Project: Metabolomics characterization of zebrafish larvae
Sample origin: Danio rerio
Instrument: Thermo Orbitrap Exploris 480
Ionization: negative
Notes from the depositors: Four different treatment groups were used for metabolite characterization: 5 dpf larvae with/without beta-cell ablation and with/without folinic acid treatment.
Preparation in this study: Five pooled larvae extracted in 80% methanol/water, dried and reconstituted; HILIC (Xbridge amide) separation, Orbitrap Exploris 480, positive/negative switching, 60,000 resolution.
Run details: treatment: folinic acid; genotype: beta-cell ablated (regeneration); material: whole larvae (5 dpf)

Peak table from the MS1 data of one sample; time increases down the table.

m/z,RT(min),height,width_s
178.062,6.98,8.8e4,9
253.071,6.98,8.0e4,3
433.159,6.98,6.0e4,3
641.091,7.00,3.4e5,180
332.110,7.00,2.8e5,6
342.095,7.00,7.1e4,5
278.064,7.00,6.7e4,7
139.897,7.00,6.4e4,8
226.178,7.00,6.2e4,9
115.004,7.01,3.3e5,5
217.003,7.01,2.4e5,29
119.017,7.01,1.5e5,10
80.002,7.01,1.3e5,15
290.020,7.01,1.0e5,3
195.066,7.01,8.5e4,6
213.124,7.01,7.4e4,7
376.136,7.01,7.3e4,4
184.010,7.02,4.3e5,36
154.058,7.02,2.3e5,8
206.032,7.02,2.0e5,5
156.991,7.02,1.1e5,18
160.038,7.02,7.7e4,20
265.123,7.03,2.7e5,4
100.040,7.03,1.1e5,6
139.043,7.03,8.4e4,10
162.077,7.04,6.5e5,5
103.015,7.04,1.8e5,56
159.077,7.05,5.3e5,5
201.026,7.05,3.1e5,20
339.093,7.05,2.5e5,7
75.009,7.05,1.6e5,9
285.059,7.05,1.5e5,4
327.156,7.05,1.2e5,5
157.087,7.05,8.7e4,28
414.109,7.06,3.9e5,4
249.059,7.06,1.0e5,9
406.112,7.07,2.5e5,6
178.051,7.07,2.2e5,7
298.093,7.07,1.5e5,5
382.114,7.07,1.3e5,7
136.033,7.07,1.2e5,15
95.014,7.07,1.2e5,9
306.065,7.07,1.0e5,3
293.114,7.08,6.8e5,5
201.040,7.08,4.8e5,11
155.035,7.08,4.0e5,8
449.076,7.08,2.9e5,6
391.151,7.08,2.4e5,3
127.040,7.08,2.3e5,10
196.054,7.08,1.5e5,10
139.004,7.08,1.2e5,7
304.034,7.08,1.2e5,10
342.167,7.08,1.2e5,9
358.114,7.08,8.1e4,6
478.219,7.10,3.5e5,3
399.129,7.10,3.5e5,3
110.072,7.10,3.1e5,4
262.070,7.10,2.9e5,6
399.096,7.10,2.6e5,5
255.113,7.10,2.5e5,5
248.054,7.10,2.3e5,6
282.005,7.10,2.2e5,3
245.078,7.10,2.2e5,5
407.119,7.10,1.8e5,8
187.025,7.10,1.8e5,13
251.063,7.10,1.6e5,5
193.035,7.10,1.6e5,4
258.146,7.10,1.6e5,7
302.981,7.10,1.4e5,7
145.051,7.10,1.4e5,15
233.030,7.10,1.1e5,7
181.064,7.11,4.9e5,6
141.017,7.11,3.9e5,31
295.998,7.11,3.1e5,5
188.033,7.11,2.9e5,9
237.091,7.11,2.8e5,7
318.101,7.11,2.6e5,5
124.002,7.11,2.2e5,40
163.025,7.11,2.1e5,4
115.040,7.11,1.8e5,32
344.040,7.11,1.1e5,13
417.581,7.12,5.8e5,5
208.061,7.12,5.0e5,5
190.094,7.12,2.4e5,5
119.050,7.12,2.1e5,4
403.556,7.12,2.1e5,4
116.929,7.12,1.5e5,6
97.030,7.12,1.3e5,8
129.056,7.12,9.7e4,17
279.099,7.13,4.4e5,5
275.089,7.13,3.4e5,8
178.067,7.13,3.2e5,4
153.019,7.13,2.9e5,9
332.125,7.13,2.5e5,5
417.080,7.13,1.8e5,5
125.006,7.13,1.4e5,5
223.072,7.13,1.2e5,4
330.167,7.13,1.1e5,7
332.073,7.13,1.0e5,5
203.030,7.13,1.0e5,7
140.012,7.13,1.0e5,9
837.171,7.13,1.0e5,3
226.072,7.13,7.3e4,5
173.046,7.13,6.7e4,13
271.004,7.14,5.4e5,5
360.130,7.14,4.6e5,5
327.063,7.14,3.1e5,4
195.074,7.14,2.2e5,3
205.035,7.14,1.5e5,15
328.071,7.15,6.4e5,5
75.009,7.15,2.1e5,11
109.030,7.15,9.4e4,9
794.158,7.16,3.5e5,3
499.051,7.16,3.0e5,4
251.018,7.16,2.5e5,4
395.071,7.16,1.6e5,6
146.082,7.16,8.5e4,5
299.055,7.17,6.0e5,3
231.062,7.17,5.3e5,4
88.040,7.17,5.2e5,3
333.077,7.17,4.3e5,9
181.058,7.17,4.2e5,5
175.038,7.17,3.4e5,4
257.078,7.17,2.3e5,4
125.007,7.17,1.8e5,4
793.155,7.17,1.6e5,4
150.040,7.17,1.4e5,4
71.014,7.17,1.3e5,8
166.018,7.17,1.2e5,6
286.978,7.17,1.1e5,3
133.033,7.17,9.9e4,4
206.010,7.17,8.2e4,5
151.043,7.19,5.6e5,5
376.119,7.19,2.2e5,5
349.089,7.19,1.7e5,3
217.035,7.19,1.5e5,11
112.040,7.19,1.3e5,4
126.012,7.19,1.1e5,5
157.087,7.19,1.1e5,5
121.082,7.20,4.0e5,5
317.086,7.20,3.1e5,4
296.135,7.20,2.6e5,4
243.062,7.20,2.5e5,3
138.971,7.20,2.1e5,5
350.095,7.20,2.0e5,3
154.018,7.20,1.7e5,5
273.966,7.20,1.3e5,4
154.051,7.20,9.7e4,5
72.993,7.20,8.1e4,5
473.225,7.21,3.6e5,3
873.729,7.21,1.9e5,4
302.099,7.21,1.8e5,3
553.263,7.21,1.5e5,3
260.969,7.21,1.4e5,6
786.352,7.21,1.3e5,3
240.037,7.21,1.3e5,3
372.116,7.21,1.3e5,4
382.100,7.21,1.2e5,3
177.040,7.21,1.1e5,4
352.997,7.21,9.5e4,3
145.014,7.21,7.1e4,6
171.102,7.21,6.8e4,5
357.109,7.21,6.5e4,4
351.102,7.22,4.5e5,3
392.673,7.22,4.2e5,3
345.079,7.22,3.6e5,4
456.210,7.22,2.9e5,3
362.115,7.22,2.8e5,3
359.156,7.22,2.4e5,3
379.111,7.22,2.3e5,5
227.091,7.22,2.1e5,4
299.103,7.22,2.1e5,3
110.985,7.22,2.0e5,14
264.036,7.22,1.7e5,3
72.009,7.22,1.5e5,5
212.060,7.22,1.2e5,6
471.209,7.22,1.2e5,3
115.015,7.22,1.2e5,5
404.081,7.22,1.2e5,2
158.021,7.22,1.1e5,3
429.087,7.22,9.9e4,4
277.086,7.22,8.6e4,3
555.136,7.22,8.5e4,3
344.183,7.22,8.3e4,5
528.231,7.22,7.2e4,3
257.007,7.22,7.0e4,5
311.075,7.22,6.5e4,3
147.030,7.23,6.7e5,11
439.220,7.23,6.5e5,4
223.046,7.23,6.4e5,3
349.572,7.23,6.0e5,3
78.959,7.23,5.3e5,2
129.019,7.23,4.9e5,13
399.680,7.23,4.5e5,3
701.153,7.23,4.4e5,3
165.040,7.23,4.3e5,5
388.172,7.23,3.7e5,3
309.110,7.23,3.7e5,4
122.969,7.23,3.1e5,3
285.073,7.23,2.6e5,3
